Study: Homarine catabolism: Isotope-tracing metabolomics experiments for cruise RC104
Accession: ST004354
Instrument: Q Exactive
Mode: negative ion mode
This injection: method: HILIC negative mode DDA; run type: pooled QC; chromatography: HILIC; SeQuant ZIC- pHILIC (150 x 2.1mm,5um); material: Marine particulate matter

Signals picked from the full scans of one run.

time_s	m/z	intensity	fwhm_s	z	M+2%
500	107.0430	6.1e4	10	-	-
500	171.0666	5.1e4	12	-	-
500	211.2789	4.4e4	14	-	-
500	163.0614	4.4e4	11	-	-
500	157.0509	4.3e4	13	-	-
500	96.0553	4.1e4	5	-	-
500	118.0397	4.1e4	8	-	-
500	186.0775	3.9e4	15	-	-
500	122.0347	3.8e4	8	-	-
500	107.0237	3.6e4	10	-	-
500	137.0344	3.3e4	18	-	-
500	147.0664	3.0e4	10	-	-
500	93.0081	2.2e4	63	-	-
500	117.0908	1.4e4	44	-	-
500	162.9001	1.3e4	8	-	-
501	167.8505	4.4e4	55	-	-
501	212.0173	3.6e4	45	-	-
501	80.7277	1.5e4	5	-	-
503	300.6844	5.4e4	12	-	-
503	96.9835	3.7e4	76	-	-
503	391.6661	3.3e4	6	-	-
503	171.8466	2.5e4	24	-	-
503	81.1038	1.7e4	8	-	-
503	310.6739	1.3e4	8	-	-
504	205.9000	6.5e4	24	-	-
504	159.0662	2.9e4	11	-	-
504	78.9298	2.3e4	9	-	-
504	154.0498	2.1e4	12	-	-
504	94.9916	1.9e4	29	-	-
504	124.0003	1.7e4	16	-	-
505	61.0360	6.8e4	12	-	-
505	457.8663	5.2e4	17	-	-
505	212.1322	3.1e4	15	-	-
505	144.9203	2.4e4	24	-	-
505	112.9843	1.7e4	22	-	-
506	169.8486	5.6e4	54	-	-
506	158.8439	5.5e4	39	-	-
506	203.9020	4.0e4	21	-	-
506	260.7401	3.5e4	12	-	-
506	61.0356	3.0e4	11	-	-
506	243.7650	2.9e4	13	-	-
506	248.9727	2.4e4	8	-	-
506	181.8413	2.1e4	21	-	-
506	206.1622	2.0e4	63	-	-
508	375.6043	6.1e4	13	-	-
508	292.6901	5.8e4	12	-	-
508	377.6022	3.9e4	14	-	-
508	373.6063	3.8e4	16	-	-
508	61.0138	3.1e4	29	-	-
508	304.7287	2.6e4	14	-	-
508	198.8243	1.9e4	49	-	-
508	117.0180	1.9e4	11	-	-
509	455.8684	4.9e4	21	-	-
509	389.6683	3.5e4	20	-	-
509	245.8076	3.2e4	26	-	-
509	345.1298	2.8e4	20	-	-
509	61.0255	2.7e4	91	-	-
509	120.9081	2.4e4	55	-	-
509	243.8096	2.2e4	17	-	-
509	123.6423	1.4e4	45	-	-
509	133.9839	1.3e4	10	-	-
511	61.1153	6.3e4	9	-	-
511	61.9980	4.6e4	62	-	-
511	266.7341	4.4e4	16	-	-
511	143.9194	3.9e4	12	-	-
511	176.0919	3.3e4	16	-	-
511	207.8981	3.3e4	24	-	-
511	80.9287	2.8e4	27	-	-
511	330.8845	2.3e4	9	-	-
511	179.8433	2.3e4	29	-	-
511	212.0253	1.9e4	36	-	-
511	468.8635	1.9e4	21	-	-
511	146.0447	1.8e4	16	-	-
511	123.6655	1.3e4	32	-	-
512	300.6844	7.6e4	12	-	-
512	235.9297	3.2e4	41	-	-
512	80.7278	2.7e4	7	-	-
512	202.8200	1.9e4	17	-	-
514	233.9315	4.5e4	39	-	-
515	459.8644	3.9e4	17	-	-
515	470.8613	2.9e4	19	-	-
515	136.9082	2.9e4	19	-	-
515	80.9020	2.8e4	52	-	-
515	61.0038	2.3e4	21	-	-
515	336.3268	1.5e4	23	-	-
518	242.0778	5.2e4	17	-	-
518	356.8750	5.0e4	68	-	-
518	212.1307	4.0e4	38	-	-
518	61.0021	2.5e4	56	-	-
518	141.0658	1.5e4	43	-	-
518	325.1838	1.4e4	12	-	-
519	124.0504	3.8e4	18	-	-
519	78.9221	3.3e4	38	-	-
519	133.0507	2.9e4	20	-	-
519	95.0237	2.3e4	21	-	-
519	161.0445	1.6e4	16	-	-
519	178.8989	1.2e4	13	-	-
520	231.9336	2.7e4	73	-	-
520	94.9125	2.6e4	43	-	-
520	61.0035	1.9e4	33	-	-
520	240.8149	1.6e4	16	-	-
520	176.9829	1.6e4	8	-	-
520	146.0712	1.5e4	14	-	-
521	141.0002	7.6e4	154	-	-
521	200.8220	2.6e4	26	-	-
521	138.0219	2.2e4	16	-	-
521	90.9322	1.9e4	26	-	-
523	358.8730	5.1e4	53	-	-
523	146.0235	2.1e4	10	-	-
523	124.0003	1.9e4	14	-	-
523	63.9912	1.5e4	9	-	-
524	220.7660	7.5e4	57	-	-
524	160.0969	1.4e4	12	-	-
524	202.8199	1.3e4	15	-	-
525	254.8817	5.8e4	83	-	-
525	212.2366	3.9e4	7	-	-
525	61.0364	3.7e4	47	-	-
525	80.9537	2.6e4	4	-	-
525	74.0234	2.3e4	49	-	-
525	122.9663	2.0e4	30	-	-
525	78.8806	1.3e4	6	-	-
525	157.0107	1.2e4	6	-	-
525	78.7367	1.2e4	17	-	-
526	96.0553	2.2e4	18	-	-
526	133.0395	1.5e4	10	-	-
527	211.2782	5.2e4	21	-	-
527	212.1320	3.6e4	19	-	-
527	171.0666	3.4e4	18	-	-
527	159.0664	2.6e4	17	-	-
527	144.0556	1.9e4	6	-	-
527	473.2816	1.2e4	10	-	-
528	99.0186	4.3e4	10	-	-
528	68.0128	3.5e4	17	-	-
528	147.0664	3.4e4	14	-	-
528	97.0394	3.4e4	13	-	-
528	96.9104	2.6e4	33	-	-
528	108.0554	2.4e4	18	-	-
528	162.0663	1.8e4	20	-	-
528	81.1038	1.8e4	17	-	-
528	172.0230	1.2e4	7	-	-
530	157.0147	9.0e4	128	-	-
530	212.1229	2.2e4	93	-	-
530	117.0908	2.0e4	15	-	-
530	80.9287	2.0e4	14	-	-
530	78.9305	1.7e4	39	-	-
530	101.0343	1.3e4	14	-	-
531	175.0602	3.6e4	14	-	-
531	78.9048	1.7e4	13	-	-
531	100.9448	1.7e4	12	-	-
532	298.6836	4.5e4	15	-	-
532	208.1098	3.2e4	50	-	-
532	78.9126	2.8e4	11	-	-
533	215.0820	1.9e4	34	-	-
533	94.9917	1.5e4	53	-	-
535	106.9797	2.0e4	16	-	-
535	146.0447	1.2e4	6	-	-
536	151.0250	6.7e4	20	-	-
536	307.6771	5.0e4	45	-	-
536	180.9571	2.2e4	43	-	-
536	101.0231	2.1e4	27	-	-
536	194.8992	1.9e4	20	-	-
536	212.1239	1.8e4	9	-	-
537	116.0704	7.1e4	27	-	-
537	226.7603	4.5e4	51	-	-
537	121.0282	3.7e4	31	-	-
537	103.9976	2.1e4	13	-	-
537	164.0341	1.4e4	7	-	-
537	119.0339	1.2e4	12	-	-
538	212.8744	5.6e4	10	-	-
538	212.0256	2.1e4	45	-	-
538	266.7342	2.0e4	11	-	-
539	210.0588	4.7e4	41	-	-
539	65.9972	3.1e4	12	-	-
539	165.0183	3.0e4	43	-	-
539	172.9759	1.7e4	26	-	-
541	145.0508	8.5e4	7	-	-
541	120.0554	8.4e4	5	-	-
541	92.0240	6.6e4	7	-	-
541	105.0445	6.3e4	7	-	-
541	123.0551	5.9e4	9	-	-
541	308.6757	5.6e4	54	-	-
541	118.0398	5.3e4	8	-	-
541	134.0348	5.2e4	6	-	-
541	171.0666	4.8e4	5	-	-
541	148.0505	4.6e4	5	-	-
541	150.0661	4.3e4	6	-	-
541	131.0351	4.3e4	7	-	-
541	110.0347	4.2e4	6	-	-
541	133.0507	4.2e4	7	-	-
541	121.0507	4.1e4	6	-	-
541	186.0776	3.7e4	6	-	-
541	157.0509	3.5e4	10	-	-
541	138.0662	3.4e4	10	-	-
541	138.9062	3.3e4	53	-	-
541	124.0504	3.0e4	10	-	-
541	163.0615	2.9e4	7	-	-
541	159.0663	2.8e4	18	-	-
541	121.0394	2.7e4	8	-	-
541	111.0186	2.3e4	25	-	-
541	134.0711	1.9e4	8	-	-
541	96.0553	1.9e4	8	-	-
541	196.8969	1.8e4	11	-	-
541	169.0973	1.6e4	39	-	-
541	124.0003	1.6e4	18	-	-
541	387.6701	1.2e4	22	-	-
542	82.0284	6.7e4	8	-	-
542	68.0129	3.9e4	13	-	-
542	96.0077	1.7e4	12	-	-
543	118.9101	2.3e4	52	-	-
543	80.9289	1.9e4	26	-	-
545	132.9831	8.1e4	37	-	-
545	151.0250	5.0e4	32	-	-
545	158.9553	1.8e4	26	-	-
545	94.9629	1.5e4	10	-	-
546	134.9807	2.6e4	39	-	-
546	206.1622	1.6e4	35	-	-
547	211.9115	4.6e4	32	-	-
547	133.9839	2.5e4	31	-	-
547	142.9619	1.8e4	42	-	-
547	138.8742	1.7e4	5	-	-
548	202.8199	1.3e4	13	-	-
549	148.9607	3.0e4	37	-	-
549	180.8117	2.5e4	23	-	-
549	125.8990	2.5e4	10	-	-
549	336.3269	2.5e4	16	-	-
549	78.9130	2.4e4	16	-	-
549	121.0031	1.8e4	56	-	-
549	63.9912	1.8e4	14	-	-
551	298.6866	5.3e4	34	-	-
551	250.7384	4.2e4	16	-	-
551	252.7361	3.4e4	9	-	-
551	123.9008	3.2e4	19	-	-
551	248.7405	2.6e4	11	-	-
551	243.7547	2.5e4	8	-	-
552	257.7332	9.4e4	17	-	-
552	80.9202	4.6e4	65	-	-
552	296.6885	4.3e4	13	-	-
552	212.0181	3.7e4	52	-	-
552	241.7576	3.6e4	7	-	-
552	78.9220	3.5e4	20	-	-
552	134.9594	3.0e4	8	-	-
552	163.8954	2.9e4	31	-	-
553	259.7311	9.5e4	15	-	-
553	258.7327	5.0e4	16	-	-
553	255.7353	4.2e4	11	-	-
553	215.9930	2.6e4	23	-	-
554	176.8164	7.7e4	24	-	-
554	261.7287	4.0e4	16	-	-
554	256.7348	2.4e4	12	-	-
554	118.9504	1.7e4	55	-	-
554	132.9512	1.4e4	11	-	-
556	260.7303	5.3e4	15	-	-
556	262.7279	3.1e4	15	-	-
556	165.8934	2.4e4	35	-	-
556	354.8771	2.4e4	17	-	-
556	115.0023	1.2e4	17	-	-
557	133.0507	4.8e4	5	-	-
557	97.0393	2.2e4	9	-	-
557	116.0241	1.8e4	27	-	-
558	199.8043	6.8e4	27	-	-
558	211.7857	5.3e4	18	-	-
558	208.7857	2.4e4	16	-	-
558	100.9448	1.6e4	16	-	-
558	61.0266	1.4e4	16	-	-
558	247.8053	1.3e4	10	-	-
558	294.6908	1.2e4	8	-	-
558	343.8798	1.2e4	9	-	-
559	96.9761	8.1e4	38	1	-
559	228.8768	5.0e4	13	-	-
559	206.7883	4.4e4	19	-	-
559	211.2786	4.2e4	14	-	-
559	215.7805	4.0e4	17	-	-
559	226.8791	3.8e4	14	-	-
559	136.8618	3.5e4	8	-	-
559	216.7799	3.2e4	21	-	-
559	252.7390	2.7e4	5	-	-
559	245.8076	2.1e4	25	-	-
559	157.0107	1.2e4	9	-	-
560	213.7833	6.4e4	20	-	-
560	158.8440	5.0e4	17	-	-
560	204.7908	4.2e4	15	-	-
560	162.8399	4.0e4	20	-	-
560	203.8549	3.8e4	22	-	-
560	151.0601	3.0e4	13	-	-
560	100.0390	2.3e4	51	-	-
560	132.8990	2.2e4	47	-	-
560	61.0083	1.4e4	22	-	-
562	92.0240	9.2e4	11	-	-
562	199.8598	9.0e4	22	-	-
562	82.0397	8.7e4	12	-	-
562	136.0504	6.8e4	10	-	-
562	122.0347	5.7e4	9	-	-
562	131.0350	5.6e4	12	-	-
562	134.0348	5.1e4	17	-	-
562	110.0347	4.1e4	41	-	-
562	186.0776	4.1e4	8	-	-
562	111.0551	3.9e4	16	-	-
562	107.0238	3.9e4	10	-	-
562	214.7825	3.7e4	16	-	-
562	80.9110	3.6e4	27	-	-
562	95.0237	3.6e4	21	-	-
562	108.0190	3.2e4	12	-	-
562	220.8933	3.2e4	44	-	-
562	159.0664	2.9e4	11	-	-
562	212.1316	2.8e4	23	-	-
562	78.9131	2.6e4	17	-	-
562	153.9981	2.4e4	8	-	-
562	171.8302	2.4e4	15	-	-
562	212.7850	2.2e4	18	-	-
562	201.8014	2.1e4	33	-	-
562	96.0554	2.0e4	28	-	-
562	153.0658	2.0e4	18	-	-
562	101.0231	1.6e4	40	-	-
562	211.0665	1.5e4	16	-	-
562	332.8826	1.4e4	17	-	-
562	146.0348	1.3e4	11	-	-
562	157.0051	1.3e4	8	-	-
562	84.0190	1.2e4	6	-	-
563	212.0547	8.3e4	23	-	-
563	120.0554	8.1e4	7	-	-
563	130.0398	6.5e4	7	-	-
563	148.0505	6.2e4	9	-	-
563	133.0508	5.7e4	7	-	-
563	121.0507	5.5e4	9	-	-
563	147.0665	4.2e4	15	-	-
563	157.0510	3.8e4	17	-	-
563	124.0504	3.6e4	18	-	-
563	146.0712	3.2e4	8	-	-
563	175.0616	3.0e4	9	-	-
563	189.0773	2.5e4	10	-	-
563	173.0823	2.4e4	5	-	-
563	144.0556	2.3e4	17	-	-
563	133.0395	1.5e4	12	-	-
565	218.8953	6.1e4	77	-	-
565	216.8974	3.3e4	17	-	-
565	98.9726	2.5e4	14	-	-
565	217.7781	1.8e4	15	-	-
565	254.7365	1.7e4	15	-	-
565	146.0964	1.6e4	21	-	-
565	174.9058	1.3e4	16	-	-
566	65.0132	5.4e4	12	-	-
566	131.0351	5.3e4	9	-	-
566	74.9606	4.9e4	40	-	-
566	163.0616	4.6e4	14	-	-
566	65.9972	3.5e4	27	-	-
566	207.8982	3.4e4	15	-	-
566	125.0344	3.4e4	19	-	-
566	168.8351	3.0e4	7	-	-
566	116.8921	2.5e4	12	-	-
566	153.8676	2.4e4	41	-	-
566	266.7340	1.9e4	14	-	-
566	134.0712	1.6e4	15	-	-
567	183.9300	7.5e4	27	-	-
567	200.8606	1.4e4	10	-	-
568	230.9868	1.5e4	6	-	-
569	136.8905	7.6e4	54	-	-
569	96.9207	3.7e4	12	-	-
569	138.0185	1.6e4	52	-	-
569	187.0371	1.3e4	18	-	-
569	176.9038	1.3e4	14	-	-
569	61.0041	1.3e4	9	-	-
570	216.7905	5.4e4	17	-	-
570	135.8936	3.3e4	37	-	-
570	186.9238	3.0e4	24	-	-
570	222.7836	2.7e4	20	-	-
570	116.8921	2.4e4	10	-	-
571	205.9001	5.6e4	35	-	-
571	171.8310	4.7e4	13	-	-
571	61.1154	2.7e4	16	-	-
571	286.9117	2.5e4	41	-	-
571	374.8680	1.6e4	12	-	-
573	145.0508	8.6e4	10	-	-
573	68.0129	6.0e4	7	-	-
573	173.8415	3.7e4	23	-	-
573	111.0551	3.2e4	6	-	-
573	96.0077	2.7e4	26	-	-
573	156.8724	2.6e4	28	-	-
573	111.0187	2.5e4	28	-	-
573	208.7889	2.2e4	18	-	-
573	78.9132	2.1e4	23	-	-
573	196.0641	2.0e4	23	-	-
573	282.0842	1.7e4	16	-	-
573	356.8575	1.4e4	12	-	-
573	133.0590	1.4e4	10	-	-
573	209.9754	1.3e4	10	-	-
574	98.9726	3.4e4	7	-	-
574	154.8744	3.0e4	11	-	-
574	336.3272	1.5e4	10	-	-
574	376.8659	1.5e4	13	-	-
574	180.8587	1.3e4	8	-	-
574	168.8837	1.3e4	13	-	-
574	129.0545	1.3e4	26	-	-
575	164.8385	4.7e4	10	-	-
575	116.8923	4.0e4	22	-	-
575	209.9334	1.3e4	11	-	-
576	208.9340	9.2e4	45	-	-
576	130.0399	5.8e4	11	-	-
576	178.8330	5.5e4	21	-	-
576	61.9980	3.8e4	14	-	-
576	146.0713	2.4e4	29	-	-
